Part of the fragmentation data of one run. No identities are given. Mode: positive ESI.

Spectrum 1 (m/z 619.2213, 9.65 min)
472.2217 39%
474.2404 42%
475.2372 31%
476.2151 57%
486.2042 33%
489.2287 40%
515.2400 25%
531.2411 45%
534.2309 29%
535.2363 27%
550.2573 35%
551.2591 29%
559.2285 50%
619.2156 100%

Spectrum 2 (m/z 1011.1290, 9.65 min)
289.1970 4%
353.1612 5%
353.2121 4%
603.3839 5%
638.7855 3%
641.4147 4%
659.4245 6%
660.4295 7%
677.3749 4%
681.4098 100%
681.9117 41%
682.4135 67%
682.9118 10%
683.4133 10%

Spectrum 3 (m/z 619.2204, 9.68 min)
477.2236 28%
485.2399 41%
499.2061 34%
503.2431 59%
515.2407 35%
521.2168 33%
521.2585 32%
531.2361 67%
549.2520 50%
550.2570 47%
551.2609 100%
559.2283 50%
577.2334 27%
605.2783 61%

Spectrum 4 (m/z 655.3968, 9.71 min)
163.1117 24%
219.1746 26%
267.1234 69%
323.1854 57%
415.1729 21%
433.1845 16%
463.3036 54%
464.3038 17%
489.2513 29%
527.2959 21%
543.2678 63%
544.2713 13%
545.3088 31%
655.3953 100%

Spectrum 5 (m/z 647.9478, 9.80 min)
133.0813 13%
138.1429 8%
287.1892 9%
323.1462 9%
335.2192 100%
336.2265 22%
339.2831 13%
407.2095 8%
421.2482 8%
549.4840 9%
633.4052 14%
634.4041 12%
639.4324 9%
647.9450 23%

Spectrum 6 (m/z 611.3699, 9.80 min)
401.2632 13%
419.2762 92%
420.2782 12%
486.2101 13%
499.2414 100%
500.2455 36%
516.2464 11%
517.2444 10%
531.2382 27%
550.2525 10%
567.3011 12%
577.2577 10%
609.2684 64%
611.3714 90%

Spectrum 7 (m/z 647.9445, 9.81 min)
209.1167 4%
223.0919 5%
309.1888 5%
335.2196 100%
336.2237 31%
337.2236 15%
395.1490 7%
411.7370 5%
521.2812 5%
549.4829 8%
604.2902 5%
633.4126 15%
634.4169 5%
645.4844 5%

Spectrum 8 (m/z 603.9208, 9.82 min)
155.0966 60%
188.0977 66%
221.1382 70%
314.7177 58%
322.2383 56%
333.1536 60%
351.1187 57%
362.2701 57%
362.7283 55%
447.9647 65%
448.6806 57%
595.4074 90%
601.5431 100%
603.9200 86%

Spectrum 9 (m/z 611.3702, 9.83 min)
192.0322 10%
381.9451 6%
419.2762 84%
420.2812 23%
421.2645 7%
481.2305 8%
499.2440 71%
500.2438 19%
531.2356 6%
532.4881 8%
550.2517 11%
568.2996 11%
609.2733 13%
611.3686 100%

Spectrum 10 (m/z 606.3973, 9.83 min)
133.0813 5%
177.1096 15%
295.1469 6%
335.2191 6%
419.1875 6%
499.2480 10%
567.3015 5%
591.2574 10%
595.4053 6%
603.2323 6%
603.4032 11%
603.9187 11%
604.4145 12%
606.3976 100%

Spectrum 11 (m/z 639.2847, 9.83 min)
109.1035 9%
399.2145 8%
451.2141 9%
465.2257 10%
466.2349 14%
467.2406 9%
493.2643 11%
494.2570 17%
521.2603 20%
538.2618 17%
539.2588 10%
565.2425 16%
637.2964 12%
639.2802 100%

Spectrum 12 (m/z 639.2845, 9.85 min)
451.2102 12%
452.2169 11%
465.2285 10%
466.2324 13%
493.2561 15%
494.2677 9%
503.2440 12%
521.2526 15%
523.2424 9%
538.2560 25%
539.2609 12%
565.2427 18%
566.2449 9%
639.2822 100%

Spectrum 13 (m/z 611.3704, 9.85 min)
131.1260 6%
285.8291 5%
419.2736 81%
420.2828 17%
421.2768 11%
422.2551 6%
424.9854 6%
499.2420 62%
500.2452 21%
501.2503 6%
584.3802 8%
599.5278 6%
609.2710 13%
611.3669 100%

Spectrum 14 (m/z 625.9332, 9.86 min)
244.1649 12%
254.1416 14%
283.2630 19%
408.3258 13%
430.7488 13%
505.7938 19%
566.2753 13%
602.8877 12%
617.4175 15%
617.9230 16%
622.3927 13%
623.2863 23%
624.2913 21%
625.9253 100%

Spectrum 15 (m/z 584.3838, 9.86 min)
133.0851 8%
196.0574 6%
199.1410 6%
221.1275 7%
333.2697 6%
403.2340 6%
461.2622 9%
523.1671 6%
573.8828 7%
581.9001 25%
582.2870 7%
582.4049 27%
582.5109 6%
584.3817 100%

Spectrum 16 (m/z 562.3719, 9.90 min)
177.1135 22%
199.1221 11%
267.2190 8%
269.8719 8%
347.2502 8%
439.2549 9%
503.2427 8%
551.3858 11%
551.8634 14%
552.3906 9%
559.8889 18%
560.1536 8%
560.3916 16%
562.3681 100%

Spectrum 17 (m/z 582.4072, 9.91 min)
147.1176 47%
153.1485 30%
210.1157 34%
220.0671 28%
243.1442 30%
290.1761 29%
313.3113 39%
375.2106 50%
461.2644 43%
525.2798 28%
573.3798 34%
573.8922 44%
579.2977 29%
582.4021 100%

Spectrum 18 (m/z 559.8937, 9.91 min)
113.1290 52%
177.1098 64%
221.1380 56%
287.1755 79%
388.2753 86%
450.2762 68%
548.2989 50%
548.8889 83%
549.4002 56%
551.3828 97%
551.8911 79%
557.3812 66%
557.9482 50%
559.8895 100%

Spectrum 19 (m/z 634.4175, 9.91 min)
393.0954 50%
451.2086 89%
465.2315 70%
466.2381 88%
493.2536 39%
494.2649 52%
503.2450 37%
521.2643 56%
523.2360 62%
537.2527 43%
538.2562 84%
547.2313 39%
565.2425 100%
566.2530 33%

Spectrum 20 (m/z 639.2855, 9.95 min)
451.2105 18%
465.2268 13%
466.2343 20%
492.2146 10%
493.2599 18%
494.2640 12%
503.2425 10%
521.2544 20%
537.2480 14%
538.2570 48%
539.2604 20%
565.2448 24%
566.2479 15%
639.2808 100%

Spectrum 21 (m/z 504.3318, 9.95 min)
121.0669 8%
179.1303 6%
218.1226 7%
236.1273 9%
263.0650 12%
332.1732 9%
333.1886 5%
345.0629 9%
346.2599 6%
376.7623 7%
392.2023 8%
502.3068 15%
502.3844 8%
504.3290 100%

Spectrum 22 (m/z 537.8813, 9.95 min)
133.0886 66%
146.1014 48%
177.1110 54%
199.1220 32%
221.1364 29%
333.3168 31%
376.2374 31%
399.7948 31%
432.3063 29%
529.3636 68%
529.8641 37%
535.3315 41%
535.8992 29%
537.8773 100%

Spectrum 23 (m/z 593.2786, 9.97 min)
120.0908 7%
216.1434 5%
460.2290 8%
461.2286 5%
463.2474 6%
478.2637 8%
505.2230 8%
531.2344 6%
533.2493 35%
534.2545 9%
590.3608 7%
591.2592 16%
591.3608 14%
593.2745 100%

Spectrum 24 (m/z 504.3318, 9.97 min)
121.0654 8%
133.0824 7%
149.0585 9%
163.1149 8%
181.1304 14%
191.1250 5%
234.1149 7%
263.0627 8%
445.3027 11%
463.3249 7%
481.2579 7%
502.2357 6%
502.3136 14%
504.3278 100%

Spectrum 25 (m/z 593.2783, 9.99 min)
351.1216 6%
460.2211 6%
461.2309 10%
473.2303 5%
505.2201 7%
531.2347 5%
533.2527 45%
534.2524 12%
535.2661 7%
565.2709 5%
590.3739 5%
591.2625 9%
591.3668 6%
593.2733 100%

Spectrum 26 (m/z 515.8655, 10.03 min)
102.0668 34%
149.0533 30%
155.0940 36%
202.1247 27%
221.1427 31%
232.1256 34%
272.1910 29%
328.2816 34%
344.1815 32%
456.3028 38%
473.1910 33%
507.3560 100%
507.8479 75%
507.9672 34%

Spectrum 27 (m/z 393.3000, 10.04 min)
107.0900 8%
149.0242 5%
150.0338 8%
174.9987 10%
208.0940 10%
255.2129 6%
378.3079 8%
381.2791 8%
393.2988 100%

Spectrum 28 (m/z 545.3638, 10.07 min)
119.0476 18%
121.0640 22%
125.0002 13%
165.0886 22%
209.1149 13%
247.2040 18%
307.0933 100%
308.0980 13%
419.2264 14%
433.1737 14%
433.2353 46%
434.2380 34%
543.3854 29%
545.3570 29%

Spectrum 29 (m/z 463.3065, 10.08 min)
387.3501 7%
463.3034 100%

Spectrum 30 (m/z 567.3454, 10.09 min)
120.9679 3%
146.9814 3%
247.2025 2%
283.1589 3%
375.2506 42%
376.2549 16%
377.2621 6%
377.2951 2%
437.2003 4%
455.2154 48%
456.2204 19%
457.2123 3%
565.5088 3%
567.3427 100%

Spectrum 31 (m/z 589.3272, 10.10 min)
121.0633 7%
121.1029 4%
169.9669 4%
170.9777 6%
281.1420 4%
325.0992 4%
351.1185 12%
375.2480 10%
477.1999 15%
477.2605 16%
478.2657 7%
503.2149 5%
587.2224 4%
589.3234 100%

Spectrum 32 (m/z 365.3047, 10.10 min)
105.0724 8%
147.0838 9%
172.1167 11%
206.1620 9%
335.7102 9%
365.3035 100%

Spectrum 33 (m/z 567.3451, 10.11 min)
146.9818 6%
178.0029 4%
209.1339 5%
313.2760 3%
375.2493 70%
376.2517 16%
377.2638 3%
437.1989 3%
438.2171 3%
455.2159 47%
456.2173 9%
457.2202 3%
551.5121 3%
567.3425 100%

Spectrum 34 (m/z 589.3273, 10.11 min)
121.0648 4%
124.9340 5%
170.9795 8%
226.0312 3%
351.1153 5%
375.2502 7%
376.2490 6%
477.1993 17%
477.2632 17%
478.1989 6%
478.2589 4%
503.2075 8%
587.2233 7%
589.3240 100%

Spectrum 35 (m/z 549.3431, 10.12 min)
179.0661 7%
209.1125 6%
307.0944 10%
308.0964 11%
309.1058 6%
377.1958 9%
378.1836 6%
433.2307 6%
434.2411 6%
437.2168 7%
489.3159 9%
546.3699 15%
547.3320 21%
549.3383 100%

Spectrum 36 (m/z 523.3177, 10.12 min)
94.0048 9%
111.0466 14%
131.0850 8%
179.0731 13%
189.0553 13%
225.0750 19%
331.2182 18%
332.2257 10%
411.1907 20%
412.2001 11%
435.2236 14%
500.4917 9%
521.3072 9%
523.3172 100%

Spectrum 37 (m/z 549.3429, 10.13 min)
121.0624 6%
161.0587 7%
179.0709 6%
225.0744 9%
308.0956 5%
377.1951 6%
378.2016 7%
434.2338 7%
437.2138 8%
489.3150 5%
546.3721 7%
547.3307 17%
547.3776 7%
549.3380 100%

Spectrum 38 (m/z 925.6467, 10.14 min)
516.3221 2%
565.9595 3%
567.3410 2%
589.3253 5%
667.2502 4%
677.9696 3%
789.9860 4%
790.9960 2%
921.6656 3%
922.0084 100%
922.1818 2%
923.0120 28%
924.0181 8%
925.6385 16%

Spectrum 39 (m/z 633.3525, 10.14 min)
167.1116 14%
233.0786 10%
251.0898 11%
270.1267 9%
309.2811 15%
331.2159 9%
395.1422 9%
463.2288 11%
521.2858 10%
523.2407 10%
614.4455 9%
630.4074 18%
631.4045 9%
633.3481 100%

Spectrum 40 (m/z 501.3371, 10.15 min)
93.0742 7%
95.0838 8%
121.0657 32%
165.0918 11%
166.0944 5%
187.1088 7%
263.0692 100%
264.0687 17%
291.2341 6%
335.2195 10%
374.2533 8%
389.2043 26%
461.3346 8%
499.3555 13%

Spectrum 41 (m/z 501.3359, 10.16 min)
121.0652 41%
122.0657 8%
165.0915 36%
167.0947 9%
209.0734 7%
247.2069 9%
263.0677 100%
389.2090 29%
390.2101 10%
463.3460 13%
481.3698 11%
498.3315 7%
499.3508 15%
499.4599 8%

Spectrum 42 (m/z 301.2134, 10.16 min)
109.1040 5%
117.0912 5%
123.1129 6%
217.0996 4%
239.2433 5%
240.2399 22%
257.2454 18%
257.7687 5%
258.2514 100%
259.2588 7%
275.2573 11%
276.2607 19%
299.1475 6%
301.2135 24%

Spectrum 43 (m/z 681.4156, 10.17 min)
123.1217 6%
196.1214 6%
331.2177 6%
358.2997 7%
380.2906 7%
449.2801 12%
467.2889 6%
603.3757 14%
604.3788 6%
663.4581 7%
679.3855 6%
679.4202 7%
679.4555 7%
681.4086 100%

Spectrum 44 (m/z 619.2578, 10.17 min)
477.2285 39%
485.2322 48%
487.2027 32%
498.2001 30%
500.2206 30%
515.2427 48%
531.2377 67%
545.2134 32%
549.2459 40%
550.2571 100%
551.2628 47%
559.2330 88%
605.2712 52%
617.4214 28%

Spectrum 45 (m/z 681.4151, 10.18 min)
109.1003 8%
381.2963 9%
409.3392 7%
427.3615 6%
449.3064 9%
450.2811 6%
603.3783 9%
621.3861 11%
622.3984 8%
678.4607 7%
679.4019 9%
679.4402 11%
679.4896 11%
681.4133 100%

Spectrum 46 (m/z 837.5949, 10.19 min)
121.1043 8%
160.9893 9%
167.0706 10%
325.1794 8%
377.2257 12%
380.2933 23%
381.2923 9%
427.2803 12%
430.2881 26%
480.4698 10%
482.3171 10%
485.3515 9%
601.3127 13%
837.5852 100%

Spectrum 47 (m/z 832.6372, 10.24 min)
109.0993 62%
449.2873 90%
463.2933 100%
464.2999 72%
516.3402 59%
602.3748 46%
634.3525 46%
816.6127 76%

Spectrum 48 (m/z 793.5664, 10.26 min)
501.2848 5%
541.3621 6%
633.3362 6%
763.0978 5%
775.5171 8%
778.5436 5%
789.6089 8%
791.4490 8%
791.6305 5%
793.5603 100%

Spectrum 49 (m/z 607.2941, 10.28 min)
419.2751 4%
447.2154 5%
459.2138 3%
460.2254 2%
461.2310 7%
489.2666 2%
499.2456 4%
506.2341 2%
533.2526 27%
534.2603 8%
535.2676 20%
536.2690 7%
537.2772 3%
607.2898 100%

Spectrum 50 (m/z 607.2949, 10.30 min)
460.2214 6%
461.2298 5%
462.2353 3%
489.2593 3%
499.2472 3%
506.2489 2%
517.2576 3%
519.2345 3%
533.2546 29%
534.2562 17%
535.2693 25%
536.2708 7%
537.2740 3%
607.2916 100%

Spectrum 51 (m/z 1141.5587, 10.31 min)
533.2668 2%
534.2511 4%
535.2692 100%
536.2706 31%
537.2733 8%
563.4489 4%
564.4789 2%
565.3246 3%
591.1935 3%
607.2901 48%
608.2946 19%
609.2936 7%
610.3004 3%
632.4332 3%

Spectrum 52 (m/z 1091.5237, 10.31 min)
535.2690 100%
536.2721 43%
537.2698 8%
557.2511 68%
558.2561 33%
558.3934 4%
559.2563 11%
589.3224 8%
887.2584 7%
1091.5336 7%

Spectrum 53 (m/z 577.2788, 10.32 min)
109.0950 5%
241.1174 6%
251.2017 7%
310.1758 7%
315.2084 6%
389.2681 6%
464.2529 7%
476.2243 6%
521.2096 13%
521.4039 8%
574.3258 8%
574.4775 12%
575.5275 9%
577.2775 100%

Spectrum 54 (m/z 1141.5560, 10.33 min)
130.9143 5%
239.7697 5%
535.2694 100%
536.2734 38%
537.2819 15%
557.2577 4%
575.5037 5%
579.2424 11%
580.2390 4%
607.2908 50%
608.2944 32%
609.2956 6%
611.3682 5%
1139.7306 3%

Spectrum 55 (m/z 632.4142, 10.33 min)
403.2109 12%
498.2044 48%
499.2077 31%
500.2187 100%
501.2174 43%
531.2401 27%
549.2435 14%
559.2349 14%
563.2696 13%
572.3929 14%
629.2591 17%
629.4177 13%
630.4216 15%
632.4216 38%

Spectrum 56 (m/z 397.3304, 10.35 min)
111.0761 11%
173.0731 8%
201.1552 5%
210.1016 7%
227.1346 8%
395.2662 5%
395.3692 9%
397.3265 100%

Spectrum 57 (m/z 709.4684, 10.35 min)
127.1149 4%
172.0908 4%
353.3044 3%
365.2098 4%
521.3517 5%
601.3012 3%
691.4480 7%
705.5126 21%
706.5114 27%
707.3820 3%
707.4426 4%
707.5160 9%
709.4635 100%

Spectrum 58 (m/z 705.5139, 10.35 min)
204.1679 3%
255.1351 4%
359.3031 3%
531.7958 4%
535.2768 10%
559.1520 4%
702.4914 3%
703.4768 6%
705.5115 100%

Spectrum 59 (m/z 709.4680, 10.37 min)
224.0891 4%
285.0830 2%
425.2204 2%
454.3351 3%
521.3515 2%
601.3133 4%
607.9872 3%
667.4091 4%
705.5113 19%
706.5147 16%
707.2579 2%
707.4449 3%
707.5175 4%
709.4618 100%

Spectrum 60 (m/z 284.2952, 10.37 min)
93.0835 7%
95.0820 7%
115.0708 9%
121.1000 10%
125.1350 8%
135.1187 9%
139.1077 9%
172.1755 7%
195.1774 13%
209.1945 7%
247.2444 23%
265.2524 15%
282.2839 9%
284.2947 100%

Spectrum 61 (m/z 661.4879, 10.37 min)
109.0985 15%
159.1161 14%
169.1012 13%
197.0977 14%
208.1172 14%
289.1613 12%
329.2218 11%
412.2701 13%
581.4064 13%
582.3997 12%
641.4138 19%
658.4224 17%
659.4282 23%
661.4844 100%

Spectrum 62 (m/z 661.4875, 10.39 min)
109.0995 7%
133.0986 7%
135.0798 9%
143.0851 6%
150.0997 7%
159.0805 6%
381.2960 7%
489.2979 8%
581.3980 12%
582.4050 7%
641.4165 7%
658.4984 7%
659.4295 8%
661.4835 100%

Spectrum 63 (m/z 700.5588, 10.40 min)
138.1476 26%
147.1225 26%
177.1090 38%
228.1442 28%
277.1366 23%
283.1791 24%
397.2342 25%
397.3321 20%
506.3597 28%
683.5298 51%
684.5058 25%
697.4446 31%
698.4679 27%
700.5565 100%

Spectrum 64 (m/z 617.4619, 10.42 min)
117.0720 8%
135.1174 5%
188.1006 7%
211.0829 9%
284.3049 8%
309.2050 7%
325.2683 6%
506.3466 7%
532.4897 6%
614.5067 7%
615.5331 10%
617.4583 100%

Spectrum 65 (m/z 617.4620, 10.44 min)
128.0607 7%
177.0914 5%
199.1104 5%
213.0959 6%
374.2540 6%
469.3479 5%
549.3604 5%
615.0474 4%
615.4192 7%
615.5347 4%
617.4592 100%

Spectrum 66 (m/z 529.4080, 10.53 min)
174.0820 7%
190.1261 5%
191.1349 6%
224.2023 6%
331.1682 5%
339.6980 7%
461.2642 4%
505.2581 7%
526.4434 9%
527.4547 7%
529.4080 100%

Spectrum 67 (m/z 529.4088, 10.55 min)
197.0837 4%
213.0714 3%
229.8084 4%
243.1496 4%
255.1732 5%
327.6805 5%
429.2982 3%
461.2761 3%
474.2397 3%
526.4768 4%
529.4066 100%

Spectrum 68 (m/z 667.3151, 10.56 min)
493.2505 21%
537.2510 15%
538.2599 14%
551.2654 12%
564.2432 11%
565.2877 10%
566.2868 28%
567.2932 9%
593.2723 16%
621.2548 9%
664.3734 10%
665.0643 9%
665.2925 9%
667.3102 100%

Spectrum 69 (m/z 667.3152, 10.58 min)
493.2578 36%
503.2339 13%
537.2487 21%
538.2517 14%
547.2264 12%
548.2407 14%
551.2656 22%
564.2338 13%
565.2754 26%
566.2885 86%
567.2902 62%
568.2911 23%
593.2702 22%
667.3116 100%

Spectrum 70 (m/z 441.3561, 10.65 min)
118.9559 8%
397.1352 8%
424.3626 8%
441.3550 100%

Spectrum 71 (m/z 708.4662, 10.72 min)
177.1080 9%
185.1122 8%
221.1343 10%
287.1746 8%
335.2190 7%
690.3708 11%
691.3655 7%
698.9714 8%
704.4627 12%
705.5029 22%
705.9807 17%
706.4902 22%
706.8206 8%
708.4593 100%

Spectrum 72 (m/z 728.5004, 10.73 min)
109.1062 19%
151.1445 19%
169.0519 21%
181.0941 15%
251.2050 21%
272.9784 24%
341.1475 19%
385.2382 15%
591.5359 46%
592.5257 19%
618.3257 19%
712.5816 19%
725.2934 18%
728.4961 100%

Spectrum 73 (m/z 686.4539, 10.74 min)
133.0887 10%
203.1209 5%
279.1222 8%
287.1815 5%
390.2451 20%
557.2985 5%
559.3793 6%
675.4614 5%
683.3004 5%
683.4993 5%
683.9613 19%
684.4733 14%
684.7883 5%
686.4493 100%

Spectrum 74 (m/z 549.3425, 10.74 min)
161.0604 8%
179.0710 13%
185.0788 13%
186.0852 6%
207.0619 7%
225.0762 12%
265.1880 9%
269.1017 6%
312.3008 8%
434.2509 7%
440.2321 6%
526.9775 6%
547.3306 7%
549.3390 100%

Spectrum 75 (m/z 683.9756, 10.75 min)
146.1280 20%
177.1118 37%
195.1203 22%
322.1884 22%
378.2232 20%
390.2506 56%
445.1851 23%
477.2062 22%
557.2866 22%
560.3378 22%
589.5227 25%
648.9802 21%
681.5059 28%
683.9711 100%

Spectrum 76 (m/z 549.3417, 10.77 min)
161.0632 14%
167.0179 7%
185.0806 26%
189.0483 12%
197.0810 8%
207.0672 12%
225.0742 16%
228.1204 6%
433.2531 7%
437.2118 7%
438.2192 6%
489.3197 10%
490.3146 6%
549.3405 100%

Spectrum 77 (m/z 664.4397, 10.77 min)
144.0890 6%
166.0887 6%
171.1529 6%
332.1782 6%
336.7647 7%
493.2695 7%
565.2480 20%
566.2332 7%
661.3909 8%
661.4430 12%
661.9572 22%
662.0360 6%
662.4585 17%
664.4399 100%

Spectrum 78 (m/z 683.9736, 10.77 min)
177.1130 27%
188.0979 15%
201.1813 15%
279.1221 33%
295.1268 15%
390.2441 38%
422.2517 21%
445.1894 28%
501.2404 18%
561.4708 12%
680.4802 15%
681.5031 28%
681.9692 11%
683.9673 100%

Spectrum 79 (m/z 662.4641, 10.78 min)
137.0513 21%
144.0714 29%
178.1139 19%
182.0672 21%
193.1198 22%
309.1983 36%
369.1849 22%
497.1921 32%
523.4636 21%
548.3267 21%
651.4655 22%
659.4728 23%
660.4346 56%
662.4573 100%

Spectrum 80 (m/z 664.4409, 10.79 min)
133.0863 5%
177.1119 6%
232.1511 3%
537.0834 3%
549.4824 4%
564.5017 4%
565.0322 3%
565.2469 3%
566.2445 3%
661.3967 5%
661.4818 4%
661.9590 4%
662.4572 11%
664.4362 100%

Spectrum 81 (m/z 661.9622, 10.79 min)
102.0670 17%
117.1001 18%
211.2477 16%
265.1600 32%
369.2920 16%
380.8038 16%
420.2883 17%
455.3406 16%
563.5090 18%
653.4478 20%
658.4418 25%
659.4907 27%
660.4507 40%
661.9554 100%

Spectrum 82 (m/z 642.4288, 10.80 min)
133.0866 10%
221.1430 11%
303.1966 8%
403.2320 9%
472.2925 7%
523.2725 7%
579.2748 8%
631.9201 15%
639.4253 7%
639.4803 8%
639.5381 7%
639.9415 15%
640.4456 19%
642.4254 100%

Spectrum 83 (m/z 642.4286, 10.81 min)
133.0872 12%
135.0840 4%
155.0980 3%
163.1111 3%
177.1156 5%
254.0944 5%
380.2606 3%
390.2433 3%
626.2671 4%
631.9531 4%
639.3967 5%
639.9397 21%
640.4498 11%
642.4243 100%

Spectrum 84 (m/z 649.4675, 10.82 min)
161.1233 7%
166.0784 6%
188.1116 5%
232.1381 6%
284.1440 7%
336.2628 6%
463.2982 10%
503.2460 5%
508.2677 6%
510.2207 6%
549.4910 10%
550.4875 6%
613.3051 7%
649.4672 100%

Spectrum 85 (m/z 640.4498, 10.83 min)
117.0893 29%
141.1655 26%
177.1115 40%
243.1446 28%
265.1689 31%
505.2822 27%
623.4980 30%
631.4269 31%
636.3746 35%
637.2660 29%
637.3832 27%
637.9716 27%
638.3931 26%
640.4438 100%

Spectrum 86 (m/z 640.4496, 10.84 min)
133.0844 37%
177.1119 22%
199.1217 16%
352.2005 19%
353.7512 17%
505.2287 18%
625.2231 21%
631.4453 21%
631.9370 18%
637.2896 21%
637.3872 19%
637.4869 17%
637.9475 22%
640.4423 100%

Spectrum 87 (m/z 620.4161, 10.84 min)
177.1135 9%
191.1818 6%
195.1176 7%
235.0692 7%
243.1466 8%
259.2144 7%
265.1573 11%
336.2613 8%
494.8136 9%
547.3409 7%
609.4182 8%
617.9376 15%
618.4341 30%
620.4127 100%

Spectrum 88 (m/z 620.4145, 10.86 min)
142.0885 3%
144.0809 3%
177.1106 3%
264.2722 3%
291.1937 3%
325.3304 3%
365.1975 4%
439.2690 3%
556.0385 3%
609.4237 4%
617.4199 3%
617.9281 7%
618.4355 13%
620.4100 100%

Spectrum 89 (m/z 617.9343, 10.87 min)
146.1135 14%
199.1334 19%
221.1327 17%
287.6951 14%
349.3583 14%
385.6780 14%
397.3811 19%
442.2753 20%
574.5596 16%
599.4456 14%
609.4182 21%
609.9142 14%
615.9520 14%
617.9332 100%

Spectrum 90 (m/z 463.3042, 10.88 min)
105.0716 8%
111.1200 6%
139.0397 6%
216.2603 7%
283.2605 5%
319.2237 11%
351.1791 4%
357.2907 6%
361.3320 4%
384.1769 19%
385.1720 6%
401.3571 4%
427.3641 5%
463.3037 100%

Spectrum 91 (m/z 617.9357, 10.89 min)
133.0863 23%
159.0788 12%
254.1417 12%
295.1676 12%
341.3403 13%
380.2780 12%
494.2945 28%
607.4354 16%
609.4194 23%
609.9200 15%
610.8445 13%
615.4029 14%
615.9699 16%
617.9363 100%

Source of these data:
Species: Cyanobacteria
Instrument: maXis
Preparation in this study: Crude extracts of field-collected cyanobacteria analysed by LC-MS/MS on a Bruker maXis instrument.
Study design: A crude extract library of field-collected marine cyanobacteria from Panama and the Red Sea, profiled by LC-MS/MS for natural product discovery. Each run is a different field collection, with no designed comparison between groups.
Method: maXis LC-MS/MS
Material: field-collected marine cyanobacteria crude extract
Project: Marine Cyanobacteria of Panamanian and Red Sea Origin
